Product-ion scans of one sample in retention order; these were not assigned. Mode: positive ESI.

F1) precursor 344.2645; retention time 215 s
[
70.0713|65
72.0883|366
85.0341|183
86.1022|999
95.0910|150
109.1067|84
119.0906|102
120.0876|80
132.1064|81
137.1012|204
144.1062|84
147.0843|178
165.0951|174
182.0552|157
183.0565|102
184.0491|65
185.1703|585
208.0365|66
213.1624|89
239.1310|278
245.1901|221
255.0706|73
]

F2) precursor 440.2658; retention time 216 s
[
72.0869|65
107.0553|76
119.0539|67
147.0489|999
148.0523|105
201.0594|89
203.1227|112
204.1065|404
205.1098|69
205.1377|69
206.1223|843
207.1238|102
220.1375|73
223.1479|61
274.1940|67
276.2102|61
277.1952|309
278.1985|59
294.2216|324
295.2248|53
323.0945|104
425.2466|63
]

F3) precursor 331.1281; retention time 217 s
[
81.0770|34
84.0875|25
121.0706|95
123.0493|404
124.0808|39
145.1064|27
149.0647|999
150.0676|85
152.0759|310
161.0648|425
162.0686|44
165.0602|99
170.0861|87
175.0801|38
190.0663|29
225.0973|40
249.0954|31
259.1196|113
267.1046|25
277.0891|41
280.0753|42
295.1003|72
]

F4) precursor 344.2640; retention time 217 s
[
72.0883|218
85.0346|982
86.1026|867
95.0910|999
109.1072|247
110.0758|170
119.0908|317
133.1081|123
135.0863|125
137.1020|693
144.1080|235
147.0857|262
147.1199|119
149.0673|171
165.0956|332
185.1698|559
193.0533|202
209.0890|138
239.1325|985
245.1915|186
255.0679|221
285.1402|126
]

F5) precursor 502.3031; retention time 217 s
[
72.0866|46
86.1023|78
120.0857|55
129.1067|45
137.0649|194
179.0755|64
206.1214|102
229.1590|61
235.1497|82
236.1331|999
237.1353|207
245.1541|48
250.1479|122
266.1430|40
301.1205|39
306.2198|75
307.2032|119
324.2324|114
347.1260|64
485.2670|335
486.2697|129
499.2368|42
]

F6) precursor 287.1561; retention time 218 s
[
84.0885|27
92.0553|126
107.0547|28
108.0505|218
109.0701|26
110.0655|37
110.0766|35
119.0938|29
131.0908|38
132.0470|23
137.0648|32
143.0876|23
156.0155|154
158.0644|43
159.0967|34
159.1194|29
171.0934|24
189.1348|26
214.0990|31
215.1300|999
216.1340|121
285.1384|34
]

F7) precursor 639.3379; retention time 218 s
[
116.0761|318
120.0862|239
218.1064|247
236.1167|235
251.1427|179
263.1429|999
264.1457|157
265.1583|328
269.1537|148
279.1379|315
293.1535|294
295.1687|613
297.1479|160
313.1794|585
323.1635|455
331.1896|429
341.1744|314
359.1840|198
440.2202|180
470.2307|235
555.2827|135
585.2930|156
]

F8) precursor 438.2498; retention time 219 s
[
72.0874|43
119.0539|83
120.0859|57
147.0490|999
148.0509|90
201.0593|118
203.1228|69
204.1063|642
205.1092|97
206.1204|135
221.1315|58
256.0638|58
274.1954|39
275.1794|204
291.0682|61
292.2057|413
293.2095|104
294.2195|50
323.0946|169
363.2026|104
422.1628|51
435.2215|56
]

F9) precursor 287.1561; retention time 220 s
[
108.0498|30
156.0158|36
158.0653|21
215.1295|999
216.1329|77
]

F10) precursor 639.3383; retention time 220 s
[
116.0758|314
120.0864|199
218.1067|257
236.1170|304
251.1429|182
263.1430|999
264.1458|160
265.1578|312
279.1378|270
293.1534|311
295.1688|568
297.1478|139
313.1794|557
323.1635|447
331.1899|434
341.1737|320
349.2000|166
359.1841|212
440.2205|191
470.2305|218
555.2831|136
585.2926|138
]

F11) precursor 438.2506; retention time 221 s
[
145.0329|168
146.0403|121
147.0491|720
204.1056|457
206.1215|296
225.0950|177
263.0725|142
265.0905|211
275.1772|118
290.0856|127
291.0685|599
292.2073|258
320.1309|133
323.0958|117
347.1414|101
348.1262|999
349.1293|180
363.2010|238
418.2169|110
419.2000|378
435.2229|148
436.2277|567
]

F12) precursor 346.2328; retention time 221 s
[
69.0762|20
85.0346|764
86.0381|33
95.0912|27
97.1066|94
111.1225|72
121.1067|32
139.1170|403
140.1194|31
144.1073|127
157.1270|98
241.1476|999
242.1504|115
287.1547|22
]

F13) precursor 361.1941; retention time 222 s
[
86.1037|31
110.0745|32
119.0903|33
120.0867|44
136.0829|21
146.0649|26
149.0669|26
157.1071|21
159.0970|21
289.1661|999
290.1673|117
]

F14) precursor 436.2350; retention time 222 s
[
86.1017|273
110.0767|161
120.0864|294
130.0924|168
147.0482|515
156.0819|154
204.1065|278
263.0733|169
265.0928|265
275.1806|172
290.0839|132
291.0684|648
292.0770|143
292.2034|162
320.1309|163
323.0944|190
347.1391|139
348.1264|999
349.1293|241
363.2003|202
419.2003|491
420.2022|208
]

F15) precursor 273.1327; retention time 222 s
[
84.0867|216
85.0907|21
91.0581|34
95.0924|23
105.0747|41
107.0921|39
119.0895|35
120.0867|23
130.0688|25
134.0638|48
144.0502|56
145.1084|22
155.0920|22
162.0596|999
163.0626|153
169.0805|27
175.1166|22
191.0711|23
201.0654|36
273.1287|187
]

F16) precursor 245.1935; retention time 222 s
[
79.0606|177
86.1029|451
91.0621|151
93.0756|268
95.0920|197
105.0752|187
107.0549|103
107.0906|999
108.0951|108
109.1073|261
121.1065|464
125.0645|124
125.0999|90
135.1223|167
139.0792|127
141.0743|94
153.0956|199
163.1528|757
164.1549|115
173.1374|133
191.1468|113
209.1584|186
]

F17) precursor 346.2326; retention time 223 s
[
69.0769|31
83.0557|32
85.0347|999
86.0380|50
93.0770|35
95.0898|35
97.1068|163
107.0931|36
111.1220|98
119.0906|34
121.1064|63
137.1010|36
139.1174|386
140.1184|36
144.1066|154
157.1272|90
241.1476|963
242.1230|33
242.1514|79
273.0949|32
288.1283|31
344.2101|30
]

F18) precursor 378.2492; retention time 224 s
[
72.0883|120
86.1026|619
91.0600|136
110.0763|130
120.0862|999
126.0268|273
131.0892|191
133.1071|179
166.0895|166
172.1197|117
176.1133|180
185.1697|331
187.1505|276
193.1293|124
217.1394|180
221.1301|123
233.1531|115
263.1439|225
279.1733|116
303.1438|231
304.1479|344
376.1684|244
]

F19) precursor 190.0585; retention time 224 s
[
89.0444|67
116.0550|617
117.0565|42
144.0496|999
145.0535|72
162.0601|817
163.0632|49
190.0551|24
]

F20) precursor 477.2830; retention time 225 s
[
85.0347|24
86.1027|69
101.0762|43
116.0757|299
117.0795|22
120.0863|393
121.0890|39
126.0272|64
142.1271|46
143.1237|30
147.1223|42
157.1069|25
175.1177|47
187.1489|999
188.1520|124
193.1270|55
215.1432|261
216.1476|35
263.1432|268
264.1460|51
354.2312|115
407.2275|30
]

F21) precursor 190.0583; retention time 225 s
[
89.0441|63
116.0550|622
117.0585|38
144.0497|999
145.0527|70
162.0599|906
163.0624|71
]

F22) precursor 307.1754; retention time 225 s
[
86.1022|54
107.0908|52
110.0756|57
119.0910|52
122.0644|41
124.0821|100
126.0971|122
133.1058|51
136.0806|579
137.0802|45
138.0971|557
145.1070|53
152.0770|80
159.1232|56
164.0753|999
165.0793|65
166.0916|85
180.1034|46
182.0858|64
228.0518|447
229.0603|313
241.1994|57
]

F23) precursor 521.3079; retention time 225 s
[
86.1027|120
100.0816|105
116.0759|505
118.0917|881
119.0952|73
120.0860|432
136.0806|86
173.1370|83
206.1226|98
211.1485|523
229.1587|225
231.1745|999
232.1799|187
233.1714|91
239.1434|152
257.1541|96
259.1702|464
260.1727|77
263.1431|599
264.1454|125
406.2365|175
521.3062|74
]

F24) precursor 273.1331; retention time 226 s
[
84.0869|250
93.0738|77
95.0924|98
105.0742|75
107.0909|51
110.0755|69
123.0869|47
133.1057|54
134.0646|107
135.0886|61
144.0846|84
147.1182|47
155.0874|80
162.0600|999
163.0606|65
164.0678|51
168.0876|100
180.0977|61
196.1162|54
220.0296|51
254.1128|52
256.1388|49
]

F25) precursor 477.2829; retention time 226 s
[
86.1026|77
101.0772|42
116.0761|292
120.0861|417
121.0890|52
126.0271|43
142.1275|48
143.1227|29
147.1218|29
187.1489|999
188.1519|118
215.1439|275
216.1462|35
263.1434|283
264.1449|53
354.2314|49
362.2097|20
407.2242|24
]

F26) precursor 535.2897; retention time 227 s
[
86.0655|46
86.1030|137
112.0814|59
116.0760|548
120.0861|469
130.0921|138
132.0703|553
136.0801|47
159.0977|45
225.1640|333
226.1656|52
227.1440|61
243.1758|106
245.1539|999
246.1579|171
253.1594|191
263.1426|798
264.1461|145
273.1487|383
274.1497|49
357.1332|48
533.2609|137
]

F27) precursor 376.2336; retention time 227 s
[
70.0720|208
86.1020|222
107.0545|90
110.0750|90
119.0894|81
120.0866|999
121.0880|79
135.1225|76
137.0298|82
147.1196|72
149.0619|104
149.1001|72
172.1206|137
180.1064|102
185.1709|128
217.1418|213
219.1518|134
229.1609|74
263.1433|367
279.1779|130
303.1481|74
313.1075|89
]

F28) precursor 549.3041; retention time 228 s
[
86.1030|84
100.0817|135
110.0769|28
116.0762|300
120.0859|260
144.1066|51
146.0864|999
147.0895|64
166.0548|34
213.1635|46
239.1791|222
240.1826|46
241.1590|59
257.1904|30
259.1687|655
260.1721|93
263.1426|467
264.1457|80
267.1739|104
287.1637|336
288.1657|53
434.2312|50
]

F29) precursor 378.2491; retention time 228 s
[
70.0723|131
72.0874|235
84.0871|121
86.1024|964
87.1064|105
107.0541|145
120.0855|999
121.0704|219
123.0511|126
133.1048|145
135.1241|115
137.0652|160
145.1068|157
149.0652|484
153.0590|175
159.1232|108
166.0939|181
185.1699|830
186.1749|118
213.1632|112
263.1410|177
279.1722|186
]

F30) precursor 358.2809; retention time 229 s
[
85.0361|122
86.1020|999
96.0509|68
105.0736|91
109.1075|353
110.0771|62
123.0487|74
123.1227|78
130.0892|61
131.0921|62
132.1075|119
133.1075|87
137.0672|124
144.1054|70
147.1197|88
151.1157|114
179.1106|120
199.1856|442
204.0677|133
206.0473|66
245.1882|120
253.1459|88
]

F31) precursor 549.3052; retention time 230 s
[
86.1021|66
100.0811|146
116.0757|282
120.0861|246
144.1073|26
146.0861|999
147.0893|74
156.0729|23
159.0959|47
213.1640|42
233.1675|22
239.1796|163
240.1843|26
241.1589|44
259.1689|715
260.1717|101
263.1429|446
264.1458|78
267.1744|59
287.1637|315
288.1674|57
434.2321|49
]

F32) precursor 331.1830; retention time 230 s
[
171.1225|30
241.1976|25
251.1813|23
259.1555|999
260.1594|121
269.1938|59
287.2060|30
]

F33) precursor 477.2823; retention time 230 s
[
86.1023|132
101.0778|30
103.0586|34
116.0758|360
120.0861|523
121.0883|52
130.0551|144
136.0800|29
142.1271|62
143.1241|43
180.1064|83
187.1489|999
188.1511|143
215.1436|348
216.1474|52
229.1591|77
243.0926|50
263.1428|330
264.1468|67
354.2356|30
362.2076|42
475.2711|34
]

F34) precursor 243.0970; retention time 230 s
[
103.0597|49
118.0698|38
130.0703|83
145.0813|180
157.0704|35
170.0760|220
171.0785|21
172.0916|999
173.0942|85
190.1030|34
197.0858|23
198.0706|759
199.0727|73
199.1015|22
200.0858|120
216.0813|711
217.0839|53
]

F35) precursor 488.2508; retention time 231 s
[
86.1020|71
116.0767|32
120.0863|71
138.0597|36
145.0671|28
146.0656|48
147.1197|26
155.1242|37
159.0977|44
166.0550|203
172.0932|53
199.1850|35
201.1291|31
206.1212|78
216.0806|32
238.0771|49
243.0913|999
243.1378|41
244.0949|224
295.1682|30
320.2000|54
488.2452|43
]

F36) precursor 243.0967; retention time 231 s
[
103.0597|67
118.0705|55
130.0703|115
145.0810|193
157.0698|47
170.0759|269
171.0780|24
172.0918|999
173.0945|78
190.1024|43
197.0872|25
198.0704|815
199.0739|82
200.0860|108
216.0811|633
217.0838|55
]

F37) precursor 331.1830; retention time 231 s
[
107.0911|34
119.0917|52
131.0908|42
133.1051|40
137.1012|59
145.1074|43
147.1229|44
155.0910|43
157.1064|54
159.1231|50
171.1218|36
183.1212|35
211.1506|60
223.1534|36
241.2002|112
251.1834|115
259.1558|999
259.2080|68
260.1585|128
269.1943|164
273.1728|44
287.2034|132
]

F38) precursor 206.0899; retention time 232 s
[
118.0709|36
128.0546|335
132.0492|118
146.0654|999
147.0681|70
]

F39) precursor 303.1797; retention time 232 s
[
95.0915|111
107.0916|116
110.0737|77
117.0762|82
120.0867|176
121.1047|122
124.0814|395
131.0920|84
133.1052|97
138.0978|113
145.1067|150
157.1067|139
159.1225|77
163.1164|112
180.1074|999
181.1062|130
198.0964|105
229.1380|85
243.0918|148
257.1356|151
264.0693|103
301.0723|85
]

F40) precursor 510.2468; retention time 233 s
[
86.1023|94
120.0859|192
157.9940|217
184.0787|123
188.0399|269
215.1301|347
223.1337|73
231.0688|75
260.0602|463
273.1725|437
274.1748|77
277.1214|90
318.1016|180
328.1253|89
331.2122|447
332.2178|78
357.2281|999
358.2299|188
376.1419|302
434.1843|280
452.1896|81
492.2281|72
]

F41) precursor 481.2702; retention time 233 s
[
85.0346|246
110.0764|67
120.0851|55
126.0268|447
144.1066|128
149.1374|129
156.0821|75
162.1178|54
167.1475|145
180.1064|126
181.1396|55
213.1537|66
225.1637|94
231.1640|323
269.1780|147
297.1745|77
302.1456|168
315.1851|65
320.1552|138
355.2633|118
356.2473|999
357.2495|274
]

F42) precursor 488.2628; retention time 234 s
[
86.1033|85
108.0174|206
110.0770|64
120.0859|38
126.0275|71
152.0431|330
162.0273|35
166.0569|279
171.1171|55
180.0374|324
196.1481|51
197.1332|47
198.0504|39
206.1209|50
214.1583|56
215.1426|49
238.0786|999
239.0806|109
240.0771|38
243.1388|48
485.3077|62
486.3147|37
]

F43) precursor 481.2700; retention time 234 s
[
85.0347|401
110.0765|109
120.0867|86
126.0271|518
137.0642|68
144.1068|113
148.0809|192
149.1382|158
156.0819|108
159.1214|62
167.1479|139
173.1322|64
180.1073|117
231.1631|285
269.1786|226
297.1746|80
302.1459|216
315.1852|67
320.1556|91
355.2630|124
356.2463|999
357.2511|204
]

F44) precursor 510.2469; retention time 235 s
[
86.1029|119
110.0757|80
129.1074|92
148.0087|140
157.9936|155
174.0257|142
180.1065|120
188.0408|267
201.1284|80
215.1308|268
255.1621|106
260.0597|512
273.1718|482
286.0721|143
318.1036|124
331.2118|372
332.2107|84
357.2280|999
358.2314|318
376.1424|300
394.1524|90
434.1822|263
]

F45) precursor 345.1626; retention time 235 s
[
84.0881|35
107.0559|32
107.0914|29
110.0767|32
133.1069|39
145.1053|61
147.1203|43
157.1060|28
159.0970|35
159.1226|51
166.0925|39
171.1191|31
215.1305|35
273.1350|999
274.1364|128
281.0995|34
283.1001|84
287.1503|134
299.1071|42
309.0917|41
327.0989|71
343.1619|28
]

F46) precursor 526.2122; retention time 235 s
[
70.0725|140
86.1030|263
110.0764|176
116.0759|236
120.0852|380
130.0697|150
130.0905|174
136.0802|220
150.0647|158
162.0621|197
180.1078|226
187.1478|174
206.1215|208
218.1069|999
231.1156|177
244.1678|154
322.1792|155
331.1895|281
350.1808|168
352.0812|157
400.2734|291
481.2646|200
]

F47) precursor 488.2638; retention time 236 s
[
70.0713|72
86.1025|183
108.0173|144
110.0772|161
120.0861|111
126.0251|117
136.0774|90
137.0640|68
143.1235|68
145.0658|187
152.0425|196
166.0592|260
180.0369|281
197.1347|78
199.1514|71
201.1311|80
206.1228|206
215.1429|128
238.0786|999
239.0799|121
243.1391|142
485.3056|97
]

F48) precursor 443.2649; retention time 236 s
[
107.0547|179
116.1122|22
130.1279|245
131.1305|24
149.0639|38
206.1221|999
207.1250|151
277.1947|104
278.1789|231
279.1826|43
295.2054|410
296.2079|62
]

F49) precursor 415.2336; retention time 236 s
[
72.0881|92
107.0551|270
120.0865|62
137.0646|716
138.0668|51
149.0646|103
159.0943|43
179.0747|109
220.1371|999
221.1407|145
237.1633|552
238.1665|72
250.1476|766
251.1496|146
267.1744|517
268.1768|95
413.2536|44
]

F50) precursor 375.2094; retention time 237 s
[
105.0770|21
107.0908|20
245.1375|35
268.1025|28
303.1806|999
304.1848|102
305.1883|25
]

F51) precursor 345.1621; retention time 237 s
[
85.0355|73
95.0918|118
105.0752|134
107.0905|79
119.0906|105
121.1069|81
123.1218|146
131.0918|114
133.1067|206
137.1369|308
145.1057|103
147.1205|182
149.0996|76
157.1052|82
159.1209|82
175.1176|91
263.0829|74
273.1344|999
287.1532|88
299.1082|114
309.0901|80
327.1028|138
]

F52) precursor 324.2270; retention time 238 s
[
81.0762|88
86.1024|366
91.0600|238
93.0768|113
105.0752|501
107.0554|72
107.0917|83
109.0705|133
117.0743|71
119.0910|267
121.1053|92
129.0753|64
131.0905|465
132.1068|186
133.1061|999
134.1086|104
147.1216|570
149.1011|408
151.0791|213
151.1162|172
175.1172|308
193.1269|194
]

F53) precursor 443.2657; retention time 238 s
[
102.0971|28
107.0546|171
130.1280|280
131.1312|26
149.0642|46
206.1221|999
207.1251|146
277.1945|73
278.1788|212
279.1827|43
295.2054|423
296.2086|66
]

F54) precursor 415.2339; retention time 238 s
[
72.0877|138
86.1026|163
107.0541|267
120.0857|53
132.1059|65
137.0647|808
143.1225|182
149.0626|80
149.1002|60
171.1180|159
179.0769|114
220.1369|999
221.1414|176
237.1632|474
238.1698|57
250.1473|789
251.1516|148
267.1733|502
268.1774|73
359.2679|52
377.2815|70
413.2542|199
]

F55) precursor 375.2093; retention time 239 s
[
245.1369|23
303.1808|999
304.1844|154
305.1850|24
]

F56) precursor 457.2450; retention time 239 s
[
70.0708|47
86.1020|85
107.0539|103
116.0772|35
126.0969|338
143.1232|172
144.1066|286
145.1080|33
149.0656|56
187.1487|37
199.1852|50
206.1214|999
207.1250|153
229.1586|232
251.1427|33
291.1757|133
292.1577|200
309.1850|374
310.1880|76
454.2340|34
455.2419|35
457.2397|50
]

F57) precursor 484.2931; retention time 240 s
[
107.0547|88
110.0768|30
114.0962|41
149.0653|29
156.0812|48
171.1542|71
205.1375|33
206.1217|999
207.1253|151
277.1954|189
278.1973|39
318.2209|483
319.2115|125
320.2077|25
336.2320|413
337.2344|97
438.2970|35
482.2871|32
]

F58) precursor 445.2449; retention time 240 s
[
72.0873|48
137.0648|648
138.0683|55
179.0748|123
249.1634|21
250.1477|999
251.1508|167
267.1742|739
268.1776|125
]

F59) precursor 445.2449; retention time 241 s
[
72.0874|68
137.0648|754
138.0682|67
179.0750|148
250.1478|999
251.1512|164
267.1742|648
268.1772|108
]

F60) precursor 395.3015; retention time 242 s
[
72.0873|181
86.1024|248
93.0752|294
120.0859|577
121.1069|332
147.0848|250
151.0805|200
163.0821|212
175.0790|274
201.0959|179
215.1107|339
225.1681|226
234.0838|187
243.1786|410
253.1628|352
271.1757|395
280.0905|306
342.2457|518
359.2721|714
360.2591|274
377.2827|999
378.2865|234
]

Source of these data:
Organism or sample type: Mus musculus
Mass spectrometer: impact
Study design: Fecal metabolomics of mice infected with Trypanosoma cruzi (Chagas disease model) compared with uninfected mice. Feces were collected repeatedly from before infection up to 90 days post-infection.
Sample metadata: method: LC-MS C18 positive ESI, maXis Impact; time: day 3 post-infection; extract: 50% methanol; material: feces; treatment: Trypanosoma cruzi infection (CL+Luc); infection phase: post; health: Chagas disease (infected); latitude and longitude as deposited: 32.84 N, 117.26 W
Keywords: Chagas, fecal, Trypanosoma cruzi
